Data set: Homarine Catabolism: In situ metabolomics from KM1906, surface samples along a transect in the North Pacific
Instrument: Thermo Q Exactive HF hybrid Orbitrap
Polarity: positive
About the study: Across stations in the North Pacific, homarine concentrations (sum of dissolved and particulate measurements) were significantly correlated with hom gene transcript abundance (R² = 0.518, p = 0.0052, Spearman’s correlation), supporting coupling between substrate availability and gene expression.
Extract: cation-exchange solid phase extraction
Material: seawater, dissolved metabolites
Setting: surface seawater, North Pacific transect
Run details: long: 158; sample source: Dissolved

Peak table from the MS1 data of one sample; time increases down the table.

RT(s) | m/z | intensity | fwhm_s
425 | 316.188 | 2.0e4 | 25
425 | 153.077 | 1.9e4 | 13
425 | 475.894 | 1.9e4 | 7
425 | 230.175 | 1.6e4 | 11
426 | 98.091 | 4.0e4 | 13
426 | 154.086 | 2.8e4 | 18
426 | 157.097 | 2.5e4 | 23
426 | 99.025 | 2.2e4 | 20
426 | 174.113 | 1.7e4 | 77
426 | 268.155 | 1.6e4 | 8
427 | 186.953 | 3.4e4 | 42
427 | 382.130 | 2.1e4 | 10
427 | 180.045 | 2.0e4 | 7
427 | 97.017 | 1.6e4 | 9
428 | 240.919 | 3.1e4 | 11
428 | 330.264 | 2.6e4 | 22
428 | 219.048 | 2.0e4 | 14
429 | 150.027 | 2.8e4 | 75
429 | 234.918 | 1.6e4 | 7
430 | 96.056 | 9.0e4 | 23
430 | 112.051 | 6.1e4 | 34
430 | 110.072 | 5.9e4 | 9
430 | 183.161 | 3.0e4 | 17
430 | 126.075 | 2.8e4 | 7
430 | 170.154 | 2.5e4 | 18
430 | 97.040 | 7.6e4 | 32
430 | 190.069 | 4.7e4 | 6
430 | 84.056 | 4.1e4 | 5
430 | 199.127 | 3.7e4 | 11
430 | 125.082 | 3.0e4 | 11
430 | 106.066 | 2.6e4 | 8
430 | 140.143 | 2.5e4 | 14
430 | 188.128 | 2.3e4 | 15
430 | 113.071 | 2.2e4 | 18
430 | 126.128 | 2.1e4 | 16
431 | 178.123 | 2.4e4 | 20
432 | 127.073 | 1.0e5 | 49
432 | 105.074 | 1.0e5 | 57
432 | 292.014 | 8.9e4 | 423
432 | 210.058 | 5.9e4 | 27
432 | 111.067 | 4.6e4 | 10
432 | 260.151 | 4.3e4 | 15
432 | 88.051 | 3.4e4 | 51
433 | 229.072 | 4.9e4 | 29
433 | 227.276 | 4.7e4 | 6
433 | 226.053 | 4.0e4 | 10
433 | 286.118 | 3.3e4 | 5
434 | 279.159 | 6.6e4 | 22
434 | 120.056 | 6.3e4 | 13
434 | 256.264 | 5.2e4 | 24
434 | 60.058 | 4.2e4 | 29
434 | 147.081 | 3.8e4 | 8
435 | 172.116 | 1.0e5 | 162
435 | 115.948 | 6.3e4 | 9
435 | 109.102 | 4.3e4 | 5
435 | 90.917 | 3.1e4 | 8
435 | 127.087 | 3.1e4 | 97
436 | 136.051 | 6.0e4 | 23
436 | 227.281 | 5.0e4 | 11
437 | 251.991 | 5.3e4 | 217
437 | 191.111 | 5.2e4 | 24
437 | 86.097 | 3.9e4 | 15
438 | 240.142 | 7.9e4 | 22
438 | 236.073 | 6.4e4 | 24
438 | 218.936 | 5.8e4 | 14
438 | 250.051 | 5.1e4 | 16
438 | 212.033 | 4.5e4 | 14
439 | 143.154 | 8.8e4 | 21
439 | 343.296 | 7.1e4 | 9
439 | 396.916 | 6.3e4 | 20
439 | 136.994 | 6.2e4 | 12
439 | 294.076 | 5.7e4 | 12
439 | 336.326 | 5.6e4 | 26
439 | 133.134 | 4.4e4 | 17
439 | 391.961 | 4.1e4 | 25
439 | 212.074 | 8.9e4 | 26
439 | 60.045 | 5.8e4 | 12
439 | 180.381 | 5.0e4 | 13
440 | 88.113 | 9.0e4 | 105
440 | 312.041 | 8.7e4 | 12
440 | 197.067 | 8.0e4 | 25
441 | 261.121 | 9.2e4 | 84
441 | 175.072 | 6.1e4 | 11
441 | 163.001 | 5.5e4 | 5
443 | 165.988 | 8.7e4 | 21
443 | 354.051 | 7.9e4 | 25
443 | 120.087 | 6.5e4 | 8
443 | 170.027 | 4.9e4 | 23
444 | 226.180 | 7.6e4 | 104
444 | 354.099 | 4.2e4 | 19
445 | 140.046 | 7.0e4 | 22
445 | 86.097 | 5.1e4 | 8
446 | 154.050 | 5.2e4 | 4
447 | 81.045 | 1.0e5 | 320
447 | 151.050 | 7.1e4 | 23
447 | 220.133 | 7.0e4 | 16
447 | 290.269 | 5.6e4 | 35
448 | 227.277 | 1.0e5 | 19
448 | 191.045 | 9.0e4 | 13
448 | 118.123 | 7.1e4 | 15
449 | 191.053 | 1.0e5 | 20
449 | 235.081 | 6.4e4 | 70
450 | 235.165 | 8.5e4 | 15
450 | 140.068 | 7.1e4 | 18
450 | 161.096 | 6.2e4 | 43
450 | 244.191 | 5.3e4 | 4
451 | 259.997 | 9.9e4 | 22
452 | 136.022 | 8.8e4 | 65
452 | 156.138 | 6.6e4 | 16
452 | 191.111 | 5.8e4 | 120
452 | 294.076 | 5.5e4 | 10
453 | 88.113 | 1.1e5 | 128
453 | 118.181 | 7.8e4 | 22
453 | 141.139 | 6.7e4 | 59
453 | 312.041 | 5.8e4 | 39
453 | 492.324 | 5.7e4 | 17
453 | 85.077 | 5.6e4 | 52
454 | 274.274 | 5.9e4 | 74
454 | 240.142 | 5.8e4 | 21
454 | 228.232 | 4.7e4 | 18
455 | 115.095 | 5.2e4 | 7
455 | 230.140 | 5.0e4 | 7
455 | 273.127 | 4.9e4 | 37
456 | 105.043 | 5.1e4 | 8
456 | 159.149 | 4.9e4 | 52
456 | 93.045 | 3.8e4 | 32
457 | 111.044 | 6.5e4 | 21
457 | 354.099 | 3.8e4 | 10
458 | 86.097 | 5.0e4 | 9
458 | 220.133 | 5.7e4 | 136
458 | 142.080 | 5.7e4 | 6
458 | 343.296 | 4.1e4 | 57
458 | 436.343 | 3.6e4 | 6
458 | 82.053 | 3.5e4 | 25
459 | 313.996 | 5.3e4 | 10
459 | 335.978 | 4.1e4 | 33
459 | 256.166 | 2.8e4 | 9
460 | 199.084 | 1.0e5 | 20
460 | 127.087 | 2.5e4 | 95
460 | 98.061 | 2.3e4 | 10
461 | 133.134 | 2.8e4 | 52
461 | 158.118 | 2.5e4 | 19
461 | 100.040 | 2.0e4 | 52
462 | 140.107 | 3.3e4 | 5
462 | 106.053 | 2.4e4 | 32
462 | 295.058 | 2.0e4 | 17
462 | 68.050 | 1.8e4 | 15
463 | 91.030 | 5.1e4 | 127
463 | 191.139 | 3.1e4 | 13
463 | 332.186 | 2.9e4 | 5
463 | 358.201 | 2.8e4 | 77
463 | 185.117 | 2.0e4 | 6
464 | 93.138 | 4.5e4 | 21
464 | 109.040 | 4.4e4 | 20
464 | 182.081 | 2.2e4 | 15
464 | 384.359 | 2.2e4 | 6
464 | 183.040 | 2.0e4 | 8
464 | 175.058 | 1.9e4 | 12
465 | 128.071 | 1.1e5 | 16
465 | 164.045 | 5.7e4 | 20
465 | 186.185 | 2.6e4 | 4
465 | 285.200 | 2.5e4 | 63
465 | 186.197 | 2.1e4 | 123
465 | 343.154 | 1.8e4 | 59
465 | 94.029 | 1.7e4 | 5
466 | 130.050 | 8.7e4 | 23
466 | 202.180 | 2.2e4 | 99
466 | 262.144 | 1.5e4 | 8
467 | 329.280 | 3.2e4 | 72
467 | 318.028 | 2.0e4 | 31
467 | 231.159 | 1.9e4 | 38
467 | 556.843 | 1.9e4 | 42
467 | 106.075 | 1.6e4 | 12
468 | 80.948 | 1.7e4 | 28
469 | 98.091 | 2.5e4 | 12
469 | 231.134 | 2.3e4 | 14
469 | 142.080 | 2.2e4 | 6
469 | 211.085 | 1.9e4 | 7
469 | 286.117 | 1.7e4 | 32
469 | 113.035 | 1.7e4 | 14
469 | 114.067 | 1.6e4 | 19
470 | 141.034 | 2.8e4 | 20
470 | 256.059 | 2.5e4 | 28
470 | 202.108 | 2.2e4 | 26
470 | 198.149 | 2.1e4 | 10
470 | 155.118 | 1.9e4 | 13
470 | 144.077 | 1.8e4 | 13
470 | 475.894 | 1.6e4 | 6
471 | 96.056 | 5.7e4 | 10
471 | 123.056 | 5.7e4 | 15
471 | 138.137 | 4.7e4 | 22
471 | 230.248 | 3.8e4 | 97
471 | 148.112 | 2.5e4 | 58
471 | 84.081 | 2.1e4 | 29
471 | 144.081 | 2.0e4 | 22
471 | 122.060 | 1.8e4 | 56
471 | 126.053 | 1.7e4 | 40
471 | 123.117 | 1.5e4 | 7
471 | 537.166 | 1.5e4 | 9
472 | 85.051 | 4.4e4 | 15
472 | 69.045 | 4.1e4 | 14
472 | 140.126 | 3.7e4 | 40
472 | 120.056 | 3.6e4 | 14
472 | 107.061 | 3.3e4 | 13
472 | 117.103 | 2.3e4 | 12
472 | 106.066 | 2.1e4 | 10
472 | 125.082 | 1.9e4 | 35
472 | 432.239 | 1.9e4 | 8
472 | 115.046 | 1.8e4 | 15
472 | 252.080 | 1.7e4 | 15
472 | 185.165 | 1.6e4 | 12
473 | 112.076 | 5.2e4 | 91
473 | 445.165 | 2.3e4 | 28
473 | 162.111 | 2.1e4 | 13
473 | 129.077 | 1.7e4 | 15
473 | 110.060 | 1.7e4 | 25
473 | 165.139 | 1.6e4 | 14
473 | 78.956 | 1.6e4 | 10
473 | 136.061 | 1.5e4 | 6
473 | 127.050 | 9.8e4 | 25
473 | 141.066 | 5.9e4 | 23
473 | 369.135 | 2.1e4 | 38
473 | 128.107 | 2.0e4 | 65
473 | 73.040 | 1.7e4 | 5
474 | 91.055 | 5.8e4 | 679
474 | 138.066 | 2.7e4 | 29
474 | 338.870 | 2.4e4 | 23
474 | 416.847 | 2.3e4 | 30
474 | 71.050 | 1.6e4 | 40
476 | 200.071 | 3.4e4 | 20
476 | 708.512 | 2.0e4 | 5
476 | 402.885 | 1.8e4 | 24
476 | 243.055 | 1.8e4 | 18
477 | 152.071 | 2.3e4 | 18
477 | 188.027 | 1.9e4 | 27
477 | 342.107 | 1.9e4 | 12
477 | 158.097 | 1.8e4 | 7
477 | 97.051 | 1.7e4 | 10
477 | 324.217 | 1.7e4 | 29
478 | 112.087 | 3.5e4 | 88
478 | 420.332 | 2.2e4 | 195
478 | 192.092 | 1.8e4 | 17
478 | 113.060 | 1.8e4 | 11
478 | 129.102 | 1.7e4 | 41
479 | 212.033 | 3.6e4 | 37
479 | 151.112 | 1.8e4 | 39
480 | 216.066 | 6.1e4 | 27
480 | 128.144 | 1.6e4 | 21
480 | 430.024 | 1.5e4 | 20
481 | 122.097 | 3.4e4 | 75
481 | 208.128 | 3.4e4 | 41
481 | 180.066 | 2.3e4 | 22
481 | 319.055 | 2.0e4 | 15
481 | 340.348 | 1.9e4 | 41
481 | 122.072 | 1.9e4 | 28
481 | 185.154 | 1.7e4 | 12
481 | 153.077 | 1.6e4 | 18
481 | 164.971 | 1.6e4 | 19
482 | 217.061 | 2.7e4 | 30
483 | 166.975 | 1.8e4 | 28
483 | 188.128 | 1.7e4 | 25
484 | 216.096 | 3.7e4 | 10
484 | 209.013 | 1.9e4 | 22
484 | 136.062 | 1.8e4 | 27
484 | 168.158 | 1.6e4 | 21
484 | 255.076 | 1.5e4 | 6
485 | 131.045 | 3.1e4 | 14
485 | 86.035 | 1.9e4 | 21
486 | 91.051 | 3.0e4 | 39
486 | 342.107 | 2.3e4 | 7
487 | 60.058 | 3.8e4 | 16
487 | 234.918 | 2.1e4 | 25
487 | 131.163 | 1.9e4 | 21
487 | 233.056 | 2.3e4 | 37
487 | 352.909 | 2.0e4 | 14
487 | 188.032 | 2.0e4 | 49
487 | 159.077 | 1.9e4 | 17
487 | 259.169 | 1.6e4 | 9
487 | 73.065 | 1.6e4 | 19
487 | 251.985 | 1.5e4 | 126
488 | 193.002 | 3.2e4 | 45
488 | 230.056 | 1.9e4 | 24
488 | 316.285 | 1.9e4 | 16
488 | 153.027 | 1.7e4 | 17
489 | 207.018 | 4.4e4 | 101
489 | 192.057 | 2.5e4 | 17
489 | 117.066 | 1.9e4 | 40
489 | 99.092 | 1.7e4 | 35
489 | 208.181 | 1.6e4 | 12
490 | 158.081 | 2.3e4 | 67
490 | 113.060 | 1.7e4 | 10
490 | 226.211 | 1.6e4 | 34
490 | 176.103 | 1.6e4 | 16
490 | 141.091 | 1.6e4 | 7
492 | 304.248 | 1.9e4 | 9
492 | 208.061 | 1.5e4 | 13
493 | 148.039 | 2.1e4 | 61
493 | 174.994 | 1.9e4 | 14
493 | 170.118 | 1.9e4 | 12
493 | 139.112 | 1.7e4 | 31
494 | 335.986 | 4.1e4 | 17
494 | 251.223 | 2.4e4 | 46
495 | 337.983 | 5.5e4 | 24
495 | 425.267 | 2.0e4 | 15
495 | 149.971 | 1.9e4 | 18
496 | 168.066 | 6.5e4 | 23
496 | 130.086 | 3.7e4 | 130
496 | 167.922 | 3.6e4 | 23
496 | 165.924 | 3.5e4 | 14
496 | 207.040 | 3.0e4 | 19
496 | 162.076 | 1.7e4 | 23
496 | 198.128 | 1.7e4 | 33
496 | 144.077 | 1.6e4 | 11
496 | 191.045 | 1.6e4 | 19
497 | 185.092 | 2.3e4 | 22
497 | 439.891 | 1.9e4 | 9
497 | 193.060 | 1.9e4 | 17
497 | 249.185 | 1.7e4 | 23
497 | 140.871 | 1.5e4 | 14
498 | 164.045 | 4.6e4 | 22
498 | 134.081 | 3.7e4 | 24
498 | 142.004 | 2.0e4 | 28
498 | 126.075 | 1.9e4 | 25
498 | 206.045 | 1.7e4 | 18
498 | 142.869 | 1.7e4 | 18
499 | 422.845 | 1.7e4 | 17
499 | 143.107 | 1.7e4 | 38
500 | 142.080 | 2.6e4 | 9
500 | 162.059 | 2.0e4 | 20
500 | 230.065 | 1.8e4 | 26
501 | 222.112 | 2.5e4 | 28
501 | 141.091 | 1.7e4 | 9
502 | 114.055 | 3.1e4 | 21
502 | 169.050 | 2.2e4 | 19
502 | 87.064 | 1.7e4 | 24
502 | 121.032 | 1.1e5 | 5
502 | 147.973 | 2.2e4 | 18
502 | 66.035 | 2.0e4 | 153
502 | 105.070 | 1.6e4 | 8
502 | 129.077 | 1.5e4 | 50
503 | 258.118 | 3.6e4 | 19
503 | 154.086 | 1.6e4 | 23
503 | 289.248 | 1.5e4 | 28
504 | 123.041 | 3.9e4 | 13
504 | 149.035 | 3.6e4 | 17
504 | 125.082 | 2.1e4 | 5
504 | 284.295 | 1.9e4 | 19
504 | 156.038 | 1.8e4 | 21
504 | 210.930 | 1.7e4 | 7
504 | 98.061 | 1.5e4 | 23
504 | 88.022 | 1.5e4 | 9
505 | 167.045 | 4.4e4 | 21
505 | 140.143 | 1.9e4 | 57
505 | 227.276 | 1.8e4 | 30
505 | 73.065 | 1.6e4 | 8
506 | 154.057 | 7.0e4 | 20
506 | 162.113 | 6.5e4 | 19
506 | 156.051 | 5.1e4 | 17
506 | 107.050 | 2.9e4 | 23
506 | 113.033 | 2.7e4 | 19
506 | 111.069 | 2.3e4 | 19
506 | 107.061 | 1.9e4 | 15
506 | 196.080 | 1.8e4 | 83
507 | 138.028 | 4.0e4 | 17
507 | 132.066 | 2.3e4 | 19
507 | 114.067 | 2.2e4 | 7
507 | 111.081 | 1.9e4 | 57
507 | 110.060 | 1.7e4 | 16
507 | 128.071 | 1.5e4 | 17
508 | 152.057 | 6.3e4 | 23
508 | 193.010 | 4.5e4 | 17
508 | 178.986 | 3.8e4 | 62
508 | 124.100 | 3.7e4 | 15
508 | 199.018 | 2.8e4 | 19
508 | 276.128 | 2.5e4 | 13
508 | 198.149 | 2.0e4 | 83
508 | 89.060 | 2.0e4 | 10
508 | 179.064 | 1.9e4 | 15
508 | 216.107 | 1.8e4 | 20
508 | 145.097 | 1.7e4 | 8
508 | 140.082 | 1.6e4 | 40
508 | 342.107 | 1.6e4 | 20
509 | 189.066 | 2.3e4 | 16
509 | 475.894 | 1.9e4 | 49
509 | 225.087 | 1.8e4 | 7
511 | 123.085 | 9.2e4 | 17
511 | 148.097 | 7.0e4 | 25
511 | 294.076 | 2.7e4 | 30
511 | 105.068 | 2.6e4 | 36
511 | 144.063 | 2.3e4 | 11
511 | 99.092 | 1.6e4 | 12
512 | 178.107 | 1.0e5 | 22
512 | 218.063 | 3.2e4 | 24
512 | 78.956 | 1.5e4 | 6
513 | 157.074 | 1.9e4 | 12
514 | 141.038 | 6.2e4 | 19
514 | 136.039 | 4.5e4 | 24
514 | 227.279 | 2.0e4 | 36
514 | 222.950 | 1.7e4 | 9
514 | 144.077 | 1.5e4 | 14
